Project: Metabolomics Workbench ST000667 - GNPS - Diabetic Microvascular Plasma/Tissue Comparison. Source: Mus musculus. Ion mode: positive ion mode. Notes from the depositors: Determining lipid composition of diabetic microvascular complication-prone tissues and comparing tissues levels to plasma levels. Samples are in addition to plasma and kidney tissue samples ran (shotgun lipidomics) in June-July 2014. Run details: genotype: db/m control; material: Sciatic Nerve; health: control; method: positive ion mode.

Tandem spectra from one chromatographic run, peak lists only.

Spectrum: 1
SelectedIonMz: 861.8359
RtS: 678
peakList:
  - [59.062, 11]
  - [475.746, 3]
  - [561.480, 6]
  - [564.485, 2]
  - [575.508, 4]
  - [590.524, 1]
  - [603.541, 4]
  - [675.622, 3]
  - [676.553, 9]
  - [676.624, 10]
  - [676.655, 1]
  - [844.728, 2]
  - [861.831, 100]

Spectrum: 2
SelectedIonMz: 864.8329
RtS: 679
peakList:
  - [549.482, 14]
  - [563.533, 12]
  - [565.550, 67]
  - [577.520, 20]
  - [591.567, 100]
  - [593.584, 36]
  - [619.594, 11]
  - [847.806, 20]
  - [864.828, 77]

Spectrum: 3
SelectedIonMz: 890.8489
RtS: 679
peakList:
  - [563.534, 3]
  - [575.500, 18]
  - [589.553, 6]
  - [591.565, 64]
  - [593.583, 76]
  - [603.533, 6]
  - [617.583, 48]
  - [619.598, 27]
  - [645.616, 4]
  - [873.820, 14]
  - [884.894, 4]
  - [890.844, 100]

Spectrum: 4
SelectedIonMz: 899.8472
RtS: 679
peakList:
  - [59.062, 6]
  - [319.261, 5]
  - [575.503, 7]
  - [589.543, 12]
  - [591.575, 17]
  - [599.507, 46]
  - [600.505, 79]
  - [600.577, 5]
  - [601.518, 69]
  - [602.517, 100]
  - [603.529, 11]
  - [604.517, 5]
  - [604.540, 13]
  - [619.588, 5]
  - [643.596, 8]
  - [882.754, 86]
  - [882.785, 19]
  - [896.917, 5]

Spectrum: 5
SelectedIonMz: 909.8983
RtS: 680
peakList:
  - [523.472, 7]
  - [524.475, 9]
  - [551.500, 15]
  - [552.503, 22]
  - [563.574, 5]
  - [564.578, 8]
  - [579.534, 16]
  - [580.534, 29]
  - [607.564, 40]
  - [608.564, 88]
  - [635.593, 38]
  - [636.595, 100]
  - [650.609, 7]
  - [663.628, 7]
  - [664.628, 18]
  - [836.813, 6]

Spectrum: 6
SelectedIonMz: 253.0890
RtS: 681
peakList:
  - [59.064, 41]
  - [116.969, 78]
  - [134.979, 6]
  - [195.036, 100]
  - [253.088, 12]

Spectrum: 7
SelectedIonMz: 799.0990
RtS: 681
peakList:
  - [217.018, 53]
  - [393.038, 4]
  - [411.044, 100]
  - [605.071, 30]
  - [799.099, 14]

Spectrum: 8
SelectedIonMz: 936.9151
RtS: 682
peakList:
  - [549.484, 7]
  - [550.488, 16]
  - [551.494, 15]
  - [577.517, 21]
  - [578.518, 55]
  - [579.522, 51]
  - [605.548, 10]
  - [606.550, 36]
  - [607.551, 36]
  - [633.574, 11]
  - [634.583, 38]
  - [635.588, 67]
  - [636.599, 77]
  - [637.600, 79]
  - [661.608, 18]
  - [662.615, 60]
  - [663.614, 100]
  - [664.622, 11]
  - [665.632, 16]
  - [690.642, 6]
  - [691.643, 9]
  - [933.858, 7]

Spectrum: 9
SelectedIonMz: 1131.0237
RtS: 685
peakList:
  - [549.484, 3]
  - [551.500, 3]
  - [575.499, 16]
  - [577.515, 31]
  - [601.515, 13]
  - [603.530, 8]
  - [829.721, 2]
  - [831.734, 12]
  - [857.753, 31]
  - [966.852, 2]
  - [991.862, 2]
  - [1113.990, 5]
  - [1131.016, 100]

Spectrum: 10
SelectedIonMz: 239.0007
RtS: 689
peakList:
  - [116.968, 16]
  - [117.965, 7]
  - [163.071, 3]
  - [180.973, 4]
  - [180.983, 6]
  - [238.998, 100]

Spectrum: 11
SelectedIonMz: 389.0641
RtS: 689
peakList:
  - [116.969, 36]
  - [134.978, 5]
  - [195.036, 100]
  - [371.057, 22]
  - [389.062, 6]

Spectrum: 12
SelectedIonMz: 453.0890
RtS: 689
peakList:
  - [217.019, 31]
  - [259.065, 100]
  - [392.990, 7]

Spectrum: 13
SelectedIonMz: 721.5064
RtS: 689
peakList:
  - [59.064, 5]
  - [601.529, 2]
  - [606.543, 13]
  - [623.491, 3]
  - [661.167, 5]
  - [721.509, 100]

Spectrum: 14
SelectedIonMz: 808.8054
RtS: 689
peakList:
  - [535.478, 4]
  - [535.539, 100]
  - [628.595, 4]
  - [808.808, 87]

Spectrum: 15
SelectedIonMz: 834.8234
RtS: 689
peakList:
  - [535.541, 66]
  - [561.558, 78]
  - [563.575, 21]
  - [817.797, 4]
  - [834.825, 100]

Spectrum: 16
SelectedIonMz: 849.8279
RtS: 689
peakList:
  - [59.065, 5]
  - [313.280, 7]
  - [548.478, 9]
  - [549.487, 44]
  - [549.563, 9]
  - [550.487, 66]
  - [550.522, 5]
  - [550.560, 10]
  - [551.496, 18]
  - [552.505, 20]
  - [575.497, 50]
  - [575.526, 4]
  - [576.503, 100]
  - [576.584, 9]
  - [577.513, 19]
  - [578.522, 33]
  - [593.587, 10]
  - [604.535, 18]
  - [789.448, 9]
  - [832.872, 4]

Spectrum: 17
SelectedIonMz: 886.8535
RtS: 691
peakList:
  - [561.559, 2]
  - [587.572, 30]
  - [589.521, 3]
  - [589.588, 45]
  - [601.515, 3]
  - [865.779, 3]
  - [869.825, 3]
  - [886.855, 100]

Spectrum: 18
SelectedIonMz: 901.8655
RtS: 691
peakList:
  - [59.064, 5]
  - [601.515, 49]
  - [602.520, 100]
  - [603.535, 20]
  - [604.532, 50]
  - [619.598, 6]
  - [843.638, 4]
  - [884.772, 20]

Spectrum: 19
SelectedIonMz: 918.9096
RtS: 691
peakList:
  - [549.484, 5]
  - [577.518, 10]
  - [591.565, 13]
  - [603.533, 7]
  - [619.599, 100]
  - [645.616, 56]
  - [647.630, 18]
  - [673.645, 6]
  - [901.852, 16]

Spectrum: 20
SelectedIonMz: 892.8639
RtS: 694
peakList:
  - [577.513, 16]
  - [591.572, 5]
  - [593.584, 74]
  - [619.599, 99]
  - [621.612, 13]
  - [647.639, 7]
  - [857.711, 5]
  - [875.833, 13]
  - [882.880, 12]
  - [892.857, 100]

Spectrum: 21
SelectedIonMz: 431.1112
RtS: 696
peakList:
  - [116.968, 18]
  - [134.978, 5]
  - [195.036, 74]
  - [237.084, 100]
  - [431.110, 9]

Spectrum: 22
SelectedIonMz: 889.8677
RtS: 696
peakList:
  - [59.063, 18]
  - [530.473, 1]
  - [576.499, 1]
  - [589.513, 3]
  - [590.520, 8]
  - [591.521, 2]
  - [592.599, 2]
  - [602.527, 5]
  - [603.788, 1]
  - [604.527, 3]
  - [604.551, 1]
  - [616.531, 2]
  - [690.632, 2]
  - [704.663, 3]
  - [789.535, 1]
  - [802.553, 2]
  - [807.630, 2]
  - [854.598, 1]
  - [871.764, 1]
  - [872.806, 3]
  - [886.890, 3]
  - [889.862, 100]

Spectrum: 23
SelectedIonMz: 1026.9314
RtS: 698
peakList:
  - [195.033, 4]
  - [573.494, 2]
  - [599.502, 5]
  - [601.515, 4]
  - [627.532, 1]
  - [701.627, 2]
  - [727.647, 9]
  - [729.672, 18]
  - [729.719, 1]
  - [731.687, 1]
  - [741.689, 2]
  - [753.665, 2]
  - [755.689, 3]
  - [832.672, 2]
  - [941.829, 4]
  - [941.863, 3]
  - [944.858, 2]
  - [966.540, 1]
  - [968.863, 4]
  - [1009.906, 4]
  - [1009.930, 3]
  - [1026.932, 100]

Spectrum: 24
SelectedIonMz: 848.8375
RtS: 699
peakList:
  - [533.526, 8]
  - [549.485, 55]
  - [549.557, 32]
  - [551.499, 23]
  - [575.501, 100]
  - [575.572, 45]
  - [576.498, 5]
  - [577.517, 54]
  - [577.590, 33]
  - [603.541, 8]
  - [663.612, 8]
  - [848.836, 57]

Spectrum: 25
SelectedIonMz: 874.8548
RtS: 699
peakList:
  - [575.499, 100]
  - [575.571, 26]
  - [577.515, 51]
  - [577.585, 9]
  - [601.516, 61]
  - [603.532, 30]
  - [603.601, 12]
  - [689.636, 64]
  - [857.755, 12]

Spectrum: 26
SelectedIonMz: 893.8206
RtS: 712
peakList:
  - [59.063, 2]
  - [323.101, 2]
  - [576.373, 1]
  - [589.503, 1]
  - [590.555, 1]
  - [594.393, 2]
  - [620.579, 1]
  - [708.605, 1]
  - [811.604, 2]
  - [818.637, 2]
  - [820.735, 1]
  - [828.664, 6]
  - [833.468, 2]
  - [833.602, 1]
  - [834.604, 2]
  - [845.669, 1]
  - [846.674, 4]
  - [858.705, 8]
  - [858.747, 2]
  - [876.714, 3]
  - [890.899, 1]
  - [893.826, 100]

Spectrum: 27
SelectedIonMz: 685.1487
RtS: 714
peakList:
  - [123.117, 1]
  - [184.980, 1]
  - [226.991, 1]
  - [297.129, 1]
  - [341.019, 1]
  - [391.034, 2]
  - [429.090, 6]
  - [430.090, 9]
  - [439.155, 1]
  - [484.839, 2]
  - [491.066, 3]
  - [502.877, 9]
  - [520.954, 2]
  - [544.893, 1]
  - [546.828, 1]
  - [558.937, 2]
  - [562.903, 4]
  - [578.875, 1]
  - [596.935, 1]
  - [624.867, 1]
  - [624.897, 2]
  - [685.151, 100]

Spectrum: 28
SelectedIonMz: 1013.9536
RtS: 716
peakList:
  - [59.064, 5]
  - [195.031, 1]
  - [855.720, 1]
  - [864.590, 1]
  - [900.687, 1]
  - [907.775, 4]
  - [931.742, 3]
  - [931.781, 1]
  - [931.829, 3]
  - [931.900, 5]
  - [1013.943, 100]

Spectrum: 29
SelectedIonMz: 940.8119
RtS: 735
peakList:
  - [59.063, 5]
  - [572.260, 3]
  - [724.894, 1]
  - [746.496, 8]
  - [746.600, 2]
  - [782.782, 1]
  - [853.557, 4]
  - [853.588, 3]
  - [855.735, 6]
  - [858.449, 1]
  - [858.664, 1]
  - [858.743, 6]
  - [862.813, 1]
  - [866.888, 3]
  - [880.517, 3]
  - [880.587, 3]
  - [880.621, 2]
  - [880.820, 1]
  - [896.505, 3]
  - [923.547, 1]
  - [923.760, 1]
  - [940.813, 100]

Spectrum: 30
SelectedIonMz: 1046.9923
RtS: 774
peakList:
  - [549.482, 5]
  - [577.516, 16]
  - [745.695, 1]
  - [747.718, 18]
  - [773.731, 23]
  - [775.748, 6]
  - [801.760, 3]
  - [852.706, 2]
  - [1046.995, 100]
